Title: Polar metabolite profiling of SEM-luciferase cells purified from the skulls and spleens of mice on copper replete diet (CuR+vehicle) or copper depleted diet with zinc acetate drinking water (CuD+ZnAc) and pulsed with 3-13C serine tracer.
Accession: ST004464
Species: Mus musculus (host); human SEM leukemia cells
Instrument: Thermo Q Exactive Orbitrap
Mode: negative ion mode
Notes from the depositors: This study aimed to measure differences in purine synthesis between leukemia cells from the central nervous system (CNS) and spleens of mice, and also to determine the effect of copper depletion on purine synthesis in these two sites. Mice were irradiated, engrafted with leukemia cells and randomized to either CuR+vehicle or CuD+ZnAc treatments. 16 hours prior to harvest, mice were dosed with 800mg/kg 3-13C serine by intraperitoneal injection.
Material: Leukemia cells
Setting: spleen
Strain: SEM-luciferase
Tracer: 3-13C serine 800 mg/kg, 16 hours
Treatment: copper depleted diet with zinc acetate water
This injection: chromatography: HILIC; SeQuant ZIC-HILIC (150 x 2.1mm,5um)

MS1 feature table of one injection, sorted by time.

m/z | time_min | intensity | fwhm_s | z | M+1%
78.906 | 3.08 | 1.3e6 | 9 | - | -
394.756 | 3.10 | 2.6e6 | 18 | - | -
258.008 | 3.12 | 2.8e6 | 13 | - | -
154.994 | 3.12 | 2.5e6 | 17 | - | -
263.972 | 3.12 | 1.5e6 | 10 | - | -
83.991 | 3.14 | 1.6e6 | 16 | - | -
184.979 | 3.14 | 1.4e6 | 9 | - | -
226.009 | 3.16 | 3.2e6 | 11 | - | -
189.980 | 3.16 | 2.8e6 | 15 | - | -
139.981 | 3.20 | 2.6e6 | 30 | - | -
87.995 | 3.20 | 2.2e6 | 15 | - | -
156.996 | 3.22 | 2.2e6 | 23 | - | -
139.023 | 3.23 | 3.4e6 | 20 | - | -
233.977 | 3.23 | 3.3e6 | 18 | - | -
220.974 | 3.23 | 2.6e6 | 39 | - | -
170.992 | 3.23 | 2.5e6 | 11 | - | -
262.989 | 3.23 | 2.5e6 | 11 | - | -
178.988 | 3.25 | 2.2e6 | 21 | - | -
94.996 | 3.27 | 3.1e6 | 25 | - | -
394.917 | 3.27 | 2.2e6 | 10 | - | -
395.174 | 3.31 | 2.2e6 | 8 | - | -
259.964 | 3.33 | 3.1e6 | 28 | - | -
198.986 | 3.35 | 2.5e6 | 10 | - | -
147.015 | 3.35 | 2.0e6 | 10 | - | -
174.015 | 3.35 | 2.0e6 | 9 | - | -
219.983 | 3.41 | 3.3e6 | 85 | - | -
176.984 | 3.41 | 3.3e6 | 23 | - | -
109.983 | 3.41 | 3.0e6 | 29 | - | -
154.004 | 3.43 | 3.2e6 | 9 | - | -
178.988 | 3.45 | 2.8e6 | 8 | - | -
88.107 | 3.46 | 2.9e6 | 29 | - | -
170.991 | 3.48 | 2.5e6 | 14 | - | -
92.998 | 3.48 | 2.5e6 | 30 | - | -
139.023 | 3.50 | 2.4e6 | 7 | - | -
229.016 | 3.52 | 3.4e6 | 36 | - | -
138.980 | 3.52 | 3.2e6 | 11 | - | -
394.761 | 3.54 | 2.2e6 | 16 | - | -
154.004 | 3.58 | 3.3e6 | 18 | - | -
230.995 | 3.60 | 2.3e6 | 33 | - | -
152.993 | 3.62 | 3.0e6 | 8 | - | -
178.988 | 3.62 | 2.9e6 | 61 | - | -
205.982 | 3.62 | 2.8e6 | 13 | - | -
286.972 | 3.66 | 2.8e6 | 44 | - | -
154.994 | 3.66 | 2.4e6 | 9 | - | -
241.975 | 3.66 | 1.9e6 | 13 | - | -
823.915 | 3.68 | 2.0e6 | 8 | - | -
189.980 | 3.71 | 2.4e6 | 9 | - | -
88.107 | 3.79 | 2.9e6 | 13 | - | -
311.170 | 3.81 | 2.4e6 | 8 | - | -
129.020 | 3.81 | 2.3e6 | 14 | - | -
156.001 | 3.81 | 2.1e6 | 10 | - | -
262.989 | 3.83 | 3.2e6 | 32 | - | -
247.978 | 3.83 | 3.1e6 | 8 | - | -
275.013 | 3.83 | 2.0e6 | 8 | - | -
394.917 | 3.85 | 3.4e6 | 13 | - | -
140.990 | 3.85 | 3.2e6 | 28 | - | -
241.974 | 3.85 | 3.0e6 | 8 | - | -
325.185 | 3.85 | 2.5e6 | 14 | - | -
310.978 | 3.85 | 1.8e6 | 11 | - | -
201.997 | 3.87 | 2.6e6 | 31 | - | -
215.987 | 3.87 | 2.6e6 | 8 | - | -
263.973 | 3.89 | 3.2e6 | 13 | - | -
416.948 | 3.92 | 3.1e6 | 8 | - | -
141.985 | 3.92 | 2.4e6 | 8 | - | -
198.986 | 3.92 | 2.0e6 | 7 | - | -
220.974 | 3.94 | 3.0e6 | 58 | - | -
94.996 | 3.98 | 3.4e6 | 25 | - | -
194.011 | 3.98 | 2.9e6 | 8 | - | -
257.952 | 4.00 | 3.3e6 | 7 | - | -
147.015 | 4.00 | 2.8e6 | 12 | - | -
154.994 | 4.00 | 2.8e6 | 14 | - | -
91.717 | 4.04 | 3.4e6 | 18 | - | -
212.018 | 4.06 | 2.8e6 | 10 | - | -
177.002 | 4.06 | 2.2e6 | 17 | - | -
382.966 | 4.08 | 3.2e6 | 14 | - | -
111.986 | 4.08 | 3.0e6 | 6 | - | -
214.995 | 4.08 | 3.0e6 | 37 | - | -
156.001 | 4.10 | 2.7e6 | 10 | - | -
822.915 | 4.10 | 2.6e6 | 7 | - | -
78.906 | 4.10 | 2.4e6 | 79 | - | -
394.917 | 4.12 | 3.2e6 | 7 | - | -
173.026 | 4.12 | 2.4e6 | 13 | - | -
192.979 | 4.14 | 3.1e6 | 22 | - | -
168.046 | 4.15 | 3.2e6 | 95 | - | -
416.948 | 4.17 | 2.4e6 | 7 | - | -
241.975 | 4.21 | 2.6e6 | 24 | - | -
88.107 | 4.23 | 3.2e6 | 58 | - | -
109.983 | 4.23 | 2.5e6 | 7 | - | -
88.108 | 4.25 | 3.2e6 | 38 | - | -
169.988 | 4.27 | 3.4e6 | 17 | - | -
218.990 | 4.27 | 3.3e6 | 39 | - | -
259.964 | 4.35 | 2.4e6 | 10 | - | -
176.984 | 4.37 | 3.0e6 | 23 | - | -
94.996 | 4.37 | 2.6e6 | 28 | - | -
88.217 | 4.38 | 2.4e6 | 15 | - | -
156.996 | 4.40 | 2.0e6 | 5 | - | -
198.986 | 4.46 | 2.6e6 | 18 | - | -
84.975 | 4.48 | 2.9e6 | 16 | - | -
247.978 | 4.48 | 2.2e6 | 18 | - | -
91.717 | 4.50 | 2.9e6 | 17 | - | -
